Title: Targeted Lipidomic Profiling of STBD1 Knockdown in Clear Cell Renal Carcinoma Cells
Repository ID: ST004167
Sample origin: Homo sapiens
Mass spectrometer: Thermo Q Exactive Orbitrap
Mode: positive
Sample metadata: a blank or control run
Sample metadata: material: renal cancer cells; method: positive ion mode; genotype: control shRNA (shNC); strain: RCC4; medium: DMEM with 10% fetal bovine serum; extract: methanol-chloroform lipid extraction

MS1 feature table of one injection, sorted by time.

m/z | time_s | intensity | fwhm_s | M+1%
512.5043 | 958 | 2.3e4 | 68 | -
330.3366 | 958 | 2.2e4 | 56 | -
237.1483 | 958 | 2.1e4 | 43 | -
357.2271 | 958 | 1.9e4 | 73 | -
267.1589 | 958 | 1.8e4 | 11 | -
930.7905 | 958 | 1.7e4 | 9 | -
327.2894 | 958 | 1.7e4 | 81 | -
846.7552 | 960 | 3.8e5 | 11 | 60
851.7104 | 960 | 3.0e5 | 11 | 55
867.6836 | 960 | 5.2e4 | 11 | 73
372.3473 | 960 | 2.3e4 | 37 | -
877.7260 | 963 | 3.6e5 | 8 | 59
746.8480 | 963 | 2.3e5 | 6 | -
369.3516 | 963 | 1.7e5 | 6 | -
736.5494 | 963 | 8.6e4 | 6 | -
648.7023 | 963 | 7.6e4 | 6 | -
893.6998 | 963 | 5.2e4 | 8 | -
915.7416 | 963 | 3.9e4 | 13 | -
884.7708 | 963 | 3.6e4 | 6 | -
488.3950 | 963 | 3.3e4 | 110 | -
956.8614 | 963 | 2.2e4 | 11 | -
299.1855 | 963 | 1.9e4 | 13 | -
603.5350 | 965 | 2.8e5 | 9 | 47
1427.9925 | 965 | 6.4e4 | 8 | 74
910.7865 | 965 | 4.8e4 | 8 | 89
488.3011 | 965 | 4.4e4 | 50 | -
936.8014 | 965 | 4.1e4 | 9 | 90
285.2423 | 965 | 3.9e4 | 35 | -
979.7722 | 965 | 3.4e4 | 16 | -
353.1117 | 965 | 2.4e4 | 53 | -
914.8157 | 965 | 2.3e4 | 9 | -
363.3106 | 965 | 2.3e4 | 11 | -
207.1743 | 965 | 2.2e4 | 51 | -
417.2179 | 965 | 2.0e4 | 11 | -
307.1902 | 965 | 2.0e4 | 69 | -
380.3371 | 965 | 1.9e4 | 38 | -
288.2533 | 965 | 1.8e4 | 17 | -
227.1640 | 965 | 1.8e4 | 53 | -
699.4942 | 965 | 1.7e4 | 43 | -
221.1899 | 965 | 1.7e4 | 51 | -
927.7416 | 966 | 3.2e5 | 8 | 67
948.8021 | 966 | 2.5e5 | 6 | 71
953.7573 | 966 | 2.0e5 | 6 | 56
782.7238 | 966 | 1.3e5 | 8 | 54
787.6791 | 966 | 8.6e4 | 8 | 38
1475.0678 | 966 | 8.4e4 | 9 | 74
1480.0254 | 966 | 7.8e4 | 11 | 93
1458.0422 | 966 | 7.7e4 | 11 | 90
473.2651 | 966 | 7.4e4 | 9 | -
1000.8331 | 966 | 6.4e4 | 8 | -
1406.0127 | 966 | 6.2e4 | 8 | 69
974.8178 | 966 | 5.7e4 | 16 | 93
1423.0370 | 966 | 5.6e4 | 11 | -
943.7165 | 966 | 5.3e4 | 8 | -
1005.7894 | 966 | 5.2e4 | 8 | -
1432.0275 | 966 | 4.7e4 | 16 | 72
1454.0073 | 966 | 4.2e4 | 11 | 97
1449.0534 | 966 | 3.9e4 | 11 | 97
576.4182 | 966 | 3.5e4 | 32 | -
969.7310 | 966 | 3.4e4 | 13 | -
1523.9868 | 966 | 2.3e4 | 9 | 137
808.7392 | 968 | 2.8e5 | 8 | 52
815.7828 | 968 | 2.7e5 | 5 | -
813.6942 | 968 | 1.9e5 | 8 | 62
839.7104 | 968 | 1.7e5 | 8 | 72
516.3325 | 968 | 4.9e4 | 76 | -
1502.0053 | 968 | 4.6e4 | 9 | 76
201.1485 | 968 | 2.6e4 | 13 | -
1449.9730 | 968 | 2.5e4 | 11 | 107
371.2429 | 968 | 2.4e4 | 35 | -
1425.0447 | 968 | 2.3e4 | 8 | -
1497.9709 | 968 | 2.0e4 | 6 | 96
585.4772 | 968 | 2.0e4 | 61 | -
231.1227 | 968 | 1.9e4 | 13 | -
279.1954 | 968 | 1.8e4 | 51 | -
437.8753 | 968 | 1.8e4 | 11 | -
338.0926 | 969 | 1.1e5 | 283 | -
424.3634 | 969 | 7.7e4 | 35 | -
255.2317 | 969 | 6.8e4 | 56 | -
283.2630 | 969 | 5.4e4 | 22 | -
284.2947 | 969 | 4.4e4 | 61 | -
392.2876 | 969 | 4.0e4 | 16 | -
309.2058 | 969 | 3.5e4 | 33 | -
245.1383 | 969 | 3.5e4 | 73 | -
980.7757 | 969 | 3.5e4 | 13 | -
342.8688 | 969 | 3.3e4 | 58 | -
344.2279 | 969 | 2.4e4 | 33 | -
328.3209 | 969 | 2.4e4 | 24 | -
265.2525 | 969 | 2.3e4 | 38 | -
694.5383 | 969 | 2.3e4 | 73 | -
860.7702 | 971 | 1.4e5 | 8 | 68
865.7256 | 971 | 1.1e5 | 8 | 68
512.4164 | 971 | 7.0e4 | 294 | 38
384.3343 | 971 | 4.1e4 | 114 | -
233.1898 | 971 | 3.2e4 | 58 | -
252.2320 | 971 | 3.0e4 | 43 | -
211.1327 | 971 | 2.5e4 | 56 | -
328.2564 | 971 | 2.5e4 | 64 | -
485.4681 | 971 | 2.2e4 | 40 | -
235.1692 | 971 | 2.0e4 | 11 | -
